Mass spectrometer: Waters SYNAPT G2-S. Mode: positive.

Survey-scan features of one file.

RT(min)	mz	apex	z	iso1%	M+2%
0.95	183.077	8.3e2	-	-	-
0.95	327.068	7.7e2	-	-	-
0.95	310.103	7.6e2	-	-	-
0.95	165.102	6.7e2	-	-	-
0.95	319.100	6.3e2	-	-	-
0.95	126.022	5.0e2	-	-	-
0.96	314.092	6.3e3	-	-	-
0.96	245.161	5.1e3	-	-	-
0.96	421.084	2.7e3	1	19	-
0.96	226.119	1.9e3	-	-	-
0.96	225.087	1.7e3	-	-	-
0.96	186.076	1.6e3	-	-	-
0.96	110.060	1.5e3	-	-	-
0.96	207.112	7.2e2	-	-	-
0.96	515.209	7.2e2	-	-	-
0.96	202.071	6.0e2	-	-	-
0.96	369.042	5.6e2	-	-	-
0.98	283.140	6.3e3	-	-	-
0.98	526.127	6.1e3	1	18	-
0.98	258.108	2.2e3	-	-	-
0.98	370.171	1.8e3	-	-	-
0.98	178.098	1.6e3	-	-	-
0.98	261.055	9.7e2	-	-	-
0.98	196.097	9.4e2	-	-	-
0.98	224.055	9.3e2	-	-	-
0.98	266.069	6.4e2	-	-	-
0.98	159.066	4.7e2	-	-	-
1.00	122.060	7.8e3	1	9	-
1.00	185.092	4.7e3	-	-	-
1.00	198.075	3.0e3	-	-	-
1.00	167.081	2.6e3	-	-	-
1.00	133.032	2.4e3	-	-	-
1.00	319.966	2.0e3	-	-	-
1.00	149.071	1.9e3	-	-	-
1.00	194.082	1.5e3	-	-	-
1.00	274.093	1.1e3	-	-	-
1.00	166.073	1.1e3	-	-	-
1.00	526.177	1.0e3	-	-	-
1.00	311.136	1.0e3	-	-	-
1.00	230.102	9.6e2	-	-	-
